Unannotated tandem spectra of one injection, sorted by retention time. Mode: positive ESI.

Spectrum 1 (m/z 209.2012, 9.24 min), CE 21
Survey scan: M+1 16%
ProductMz,Int.
127.1226,6
149.0234,47
209.2011,999

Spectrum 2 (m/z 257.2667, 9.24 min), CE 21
ProductMz,Int.
87.9960,9
195.0127,16
196.0052,9
239.9512,8
257.2668,999

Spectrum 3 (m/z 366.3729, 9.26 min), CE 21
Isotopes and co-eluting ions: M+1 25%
ProductMz,Int.
284.2945,94
366.3729,999

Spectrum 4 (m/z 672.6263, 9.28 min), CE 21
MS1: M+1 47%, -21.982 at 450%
ProductMz,Int.
672.6257,999

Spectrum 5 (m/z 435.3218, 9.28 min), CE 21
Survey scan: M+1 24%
ProductMz,Int.
68.0055,235
68.9899,226
87.8785,240
202.0658,385
253.1738,250
343.2925,261
435.3264,999

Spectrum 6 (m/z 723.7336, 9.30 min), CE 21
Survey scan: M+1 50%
ProductMz,Int.
192.7706,80
203.0854,464
264.2684,501
265.2718,417
275.2267,87
311.0561,81
553.3343,128
609.3981,136
615.6296,138
632.6330,173
633.6359,999
651.6496,439
664.4529,100
665.4608,144
666.5922,92

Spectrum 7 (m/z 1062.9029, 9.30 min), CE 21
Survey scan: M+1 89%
ProductMz,Int.
203.0852,33
413.2659,208
672.6259,999
673.6291,61
1062.9047,89

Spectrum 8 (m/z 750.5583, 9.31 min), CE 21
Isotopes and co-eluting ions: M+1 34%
ProductMz,Int.
88.1120,999
663.4523,20
750.5580,584

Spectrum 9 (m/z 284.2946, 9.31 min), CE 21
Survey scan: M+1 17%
ProductMz,Int.
88.0757,5
284.2946,999

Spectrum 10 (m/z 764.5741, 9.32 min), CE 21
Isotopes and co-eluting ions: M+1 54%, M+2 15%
ProductMz,Int.
88.1121,24
102.1276,999
764.5740,398

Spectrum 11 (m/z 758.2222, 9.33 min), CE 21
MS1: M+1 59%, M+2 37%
ProductMz,Int.
81.9945,27
90.9077,25
149.0449,73
167.0560,27
184.0733,539
221.0843,82
225.0430,47
234.2015,29
238.2976,24
239.0951,32
281.0512,155
285.0109,32
299.0617,242
341.0185,104
355.0699,104
359.0292,154
403.7625,25
415.0366,94
429.0883,127
430.0009,27
503.1078,153
595.3420,25
672.6262,156
673.6293,102
758.2210,999

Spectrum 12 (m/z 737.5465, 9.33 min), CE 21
ProductMz,Int.
88.1121,999
264.2682,169
290.1071,22
312.9680,23
552.3318,29
608.3945,65
614.6237,33
632.6337,215
646.5343,25
650.6439,123
664.4577,103
665.1495,24
737.5461,659

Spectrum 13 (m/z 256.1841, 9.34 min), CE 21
ProductMz,Int.
194.0093,57
256.1841,999

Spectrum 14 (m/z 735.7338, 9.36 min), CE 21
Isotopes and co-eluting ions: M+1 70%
ProductMz,Int.
82.8890,220
184.0731,999
325.2769,230
403.1248,213
607.3889,405
658.6481,261
663.4561,463

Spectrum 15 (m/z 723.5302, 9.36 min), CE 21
ProductMz,Int.
75.9171,30
85.8946,33
110.9772,33
234.2773,28
250.2276,35
252.1158,36
301.2870,30
345.2355,29
421.8551,31
496.2699,84
511.0718,30
551.3263,61
552.3314,171
607.3873,57
608.3935,258
632.6326,46
663.4543,30
664.4572,279
723.5301,999

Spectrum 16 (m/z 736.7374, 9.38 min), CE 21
ProductMz,Int.
83.0689,113
98.8656,112
102.1278,134
306.1246,122
341.7056,142
381.1535,113
495.2648,230
551.3282,425
607.3893,558
663.4547,999

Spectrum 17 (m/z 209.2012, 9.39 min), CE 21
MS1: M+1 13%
ProductMz,Int.
149.0233,43
209.2011,999

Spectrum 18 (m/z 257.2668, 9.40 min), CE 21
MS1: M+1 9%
ProductMz,Int.
57.9722,8
73.0584,8
125.1065,9
143.9805,8
195.0129,21
196.0052,12
219.8398,8
257.2669,999

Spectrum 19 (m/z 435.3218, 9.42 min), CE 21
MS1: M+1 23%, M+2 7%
ProductMz,Int.
93.5178,159
171.4731,168
180.5095,180
199.8957,156
233.9222,150
297.6052,189
301.4124,155
352.5587,173
435.3247,999

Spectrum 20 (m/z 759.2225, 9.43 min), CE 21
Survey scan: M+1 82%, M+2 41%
ProductMz,Int.
102.1275,58
110.8552,36
149.0450,97
171.0357,37
171.7924,40
184.0733,999
188.0297,36
192.8655,35
214.1088,42
221.0844,53
239.0941,59
281.0512,136
282.0508,44
296.7209,49
299.0618,162
300.0628,111
355.0704,57
356.0704,51
359.0283,49
360.0276,71
415.0353,65
416.0372,119
429.0899,85
430.0887,72
491.0465,38
503.1070,46
504.1087,85
759.2223,947

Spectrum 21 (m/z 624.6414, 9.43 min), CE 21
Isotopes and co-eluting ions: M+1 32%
ProductMz,Int.
88.1121,999
134.0640,55
136.8406,54
143.9100,53
158.0295,55
179.0354,57
188.9731,55
203.0856,325
221.0844,67
239.0955,78
251.8194,56
252.0355,62
295.1032,83
299.3064,80
496.2572,70
513.2576,107
523.7191,52
537.5336,163
540.3370,63
552.6368,53
565.5663,241
615.9354,57
624.6345,619

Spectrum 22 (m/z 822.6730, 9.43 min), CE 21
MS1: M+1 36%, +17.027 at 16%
ProductMz,Int.
142.1227,40
184.0733,999
336.1274,23
674.7241,23
822.6738,803

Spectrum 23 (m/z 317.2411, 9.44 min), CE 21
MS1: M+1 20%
ProductMz,Int.
99.9173,150
102.1277,999
134.0882,119
161.1963,125
183.8970,129
195.9492,114

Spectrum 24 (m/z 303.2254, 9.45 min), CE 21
ProductMz,Int.
94.0213,91
102.1276,999
120.9524,75
169.0267,83
171.8832,79
182.8917,82
257.3051,91

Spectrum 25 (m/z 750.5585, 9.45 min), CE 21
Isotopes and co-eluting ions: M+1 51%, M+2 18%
ProductMz,Int.
88.1120,999
750.5582,594

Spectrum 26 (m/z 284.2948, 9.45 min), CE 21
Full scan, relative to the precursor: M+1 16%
ProductMz,Int.
80.9478,6
284.2945,999

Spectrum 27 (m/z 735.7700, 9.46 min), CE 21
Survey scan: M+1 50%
ProductMz,Int.
102.1277,991
159.9151,182
184.0732,999
478.2168,210
551.3274,539
607.3890,654
616.6365,279
634.6500,333
663.4537,900

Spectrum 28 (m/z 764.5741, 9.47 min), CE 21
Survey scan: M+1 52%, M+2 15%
ProductMz,Int.
102.1276,999
764.5735,377

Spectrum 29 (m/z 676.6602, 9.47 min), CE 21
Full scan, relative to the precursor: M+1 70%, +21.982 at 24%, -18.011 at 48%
ProductMz,Int.
79.9396,79
106.9800,68
250.2547,82
262.2528,491
264.2681,329
280.2631,94
328.3209,123
429.7897,80
450.2627,71
578.1505,74
658.6488,904
676.6558,999

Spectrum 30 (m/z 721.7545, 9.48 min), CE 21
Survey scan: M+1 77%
ProductMz,Int.
81.9609,83
88.1121,334
106.9711,89
156.1409,84
184.0740,263
328.0748,116
495.2647,327
498.7915,92
520.6956,98
551.3273,427
606.5468,105
607.3907,798
663.4532,999
718.0834,115

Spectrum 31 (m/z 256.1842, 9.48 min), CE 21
ProductMz,Int.
88.0757,9
194.0092,57
256.1841,999

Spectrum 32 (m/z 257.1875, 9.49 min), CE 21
ProductMz,Int.
76.0694,14
149.9848,13
195.0128,39
257.1876,999

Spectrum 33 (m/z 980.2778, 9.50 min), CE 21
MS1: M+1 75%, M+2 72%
ProductMz,Int.
149.0449,455
167.0554,99
221.0843,669
222.0850,175
225.0430,358
239.0950,366
240.0954,58
281.0509,622
282.0514,251
285.0094,102
295.1031,136
299.0617,999
300.0624,333
341.0171,360
342.0183,162
344.9760,79
355.0699,931
356.0703,452
359.0287,648
360.0281,316
415.0363,312
416.0373,235
429.0884,644
430.0894,457
503.1084,237
504.1073,221
964.2540,80
980.2787,128

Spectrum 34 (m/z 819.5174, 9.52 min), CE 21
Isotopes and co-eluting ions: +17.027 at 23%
ProductMz,Int.
151.1003,399
156.1382,465
156.1748,647
165.1346,410
180.1042,324
184.0733,999
224.8980,353
294.0668,388
352.4214,339
430.4883,342
729.6299,364

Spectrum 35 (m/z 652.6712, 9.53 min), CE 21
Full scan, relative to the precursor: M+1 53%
ProductMz,Int.
88.1120,896
104.0101,47
284.2957,56
302.3046,59
368.3904,59
554.9920,54
565.5657,129
593.5967,67
634.6491,509
636.0826,52
652.6634,999

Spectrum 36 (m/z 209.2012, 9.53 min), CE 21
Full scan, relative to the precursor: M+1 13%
ProductMz,Int.
149.0232,45
167.0337,7
209.2010,999

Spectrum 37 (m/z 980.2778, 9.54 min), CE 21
ProductMz,Int.
110.8606,343
149.0447,759
151.0419,423
221.0843,678
231.2186,381
242.7412,397
281.0503,386
282.0521,486
283.0466,382
302.0585,528
343.0167,309
355.0701,797
356.0710,439
357.0673,999
424.0228,413
432.0865,640
440.0525,370
469.4069,322

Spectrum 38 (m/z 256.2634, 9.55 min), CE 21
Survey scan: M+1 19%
ProductMz,Int.
194.0094,40
256.2633,999

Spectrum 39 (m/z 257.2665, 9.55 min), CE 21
ProductMz,Int.
73.9039,8
81.9942,9
195.0128,16
196.0047,12
257.2669,999

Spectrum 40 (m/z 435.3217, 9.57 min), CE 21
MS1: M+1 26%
ProductMz,Int.
62.0514,249
97.0822,268
132.8443,271
158.1062,253
158.9869,250
206.0436,261
290.1093,239
291.8857,243
343.7489,300
435.3264,999

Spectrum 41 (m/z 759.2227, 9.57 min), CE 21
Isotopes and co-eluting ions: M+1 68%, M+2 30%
ProductMz,Int.
99.9327,35
111.9737,31
149.0450,56
149.1803,31
184.0733,699
185.0766,34
221.0842,29
224.9343,27
281.0509,89
299.0613,166
300.0621,107
342.0177,51
355.0701,78
356.0701,79
359.0293,66
360.0297,47
392.6862,28
415.0377,73
416.0382,41
430.0875,69
503.1086,31
504.1089,70
546.1312,34
759.2218,999

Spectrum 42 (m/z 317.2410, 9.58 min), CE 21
ProductMz,Int.
58.9506,121
102.1275,999
131.8679,125
133.0020,133
266.8582,121
271.1726,127

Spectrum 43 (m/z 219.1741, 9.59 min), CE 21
ProductMz,Int.
58.9181,20
109.8511,18
149.1330,19
177.0913,40
219.1744,999

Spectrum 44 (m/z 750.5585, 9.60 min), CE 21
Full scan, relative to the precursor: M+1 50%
ProductMz,Int.
88.1120,999
750.5581,650

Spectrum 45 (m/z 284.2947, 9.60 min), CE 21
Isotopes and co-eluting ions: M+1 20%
ProductMz,Int.
284.0565,10
284.2946,999

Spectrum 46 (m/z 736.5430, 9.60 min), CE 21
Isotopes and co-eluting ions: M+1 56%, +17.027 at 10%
ProductMz,Int.
184.0741,29
234.1772,23
495.2655,53
551.3281,129
557.3362,28
593.0428,25
607.3909,118
663.4556,143
736.5422,999

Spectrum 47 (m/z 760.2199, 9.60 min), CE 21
ProductMz,Int.
184.0733,999
185.0770,22
221.0843,27
299.0614,28
352.8960,20
355.0695,27
359.0284,28
760.2209,312

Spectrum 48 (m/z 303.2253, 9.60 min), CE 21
ProductMz,Int.
88.1121,123
102.1277,999
187.8713,99
242.0147,102

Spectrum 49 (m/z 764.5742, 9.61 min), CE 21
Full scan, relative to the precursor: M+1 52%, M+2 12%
ProductMz,Int.
102.1276,999
764.5739,396

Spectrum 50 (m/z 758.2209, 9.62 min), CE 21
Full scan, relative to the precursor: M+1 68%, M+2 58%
ProductMz,Int.
85.0851,30
149.0451,111
184.0732,517
201.0089,31
213.1698,28
221.0839,62
225.0428,34
232.7872,37
239.0941,56
281.0502,163
299.0614,302
341.0174,78
355.0693,162
359.0272,151
415.0358,163
429.0886,147
432.2476,32
475.0008,47
503.1060,112
758.2214,999

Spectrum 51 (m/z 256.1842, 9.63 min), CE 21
ProductMz,Int.
88.0756,7
194.0092,62
256.1840,999

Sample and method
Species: Homo sapiens; human cytomegalovirus
Instrument: Thermo Orbitrap Exploris 240
Study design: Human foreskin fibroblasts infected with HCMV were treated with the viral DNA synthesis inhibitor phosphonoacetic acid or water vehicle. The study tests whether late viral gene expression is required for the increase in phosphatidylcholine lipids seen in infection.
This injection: material: cultured primary fibroblast cells; method: positive mode, reversed phase C18; treatment: HCMV infection with phosphonoacetic acid; strain: primary human foreskin fibroblasts (HFF); time: 72 hours post infection; dose: 100 ug/mL
Project: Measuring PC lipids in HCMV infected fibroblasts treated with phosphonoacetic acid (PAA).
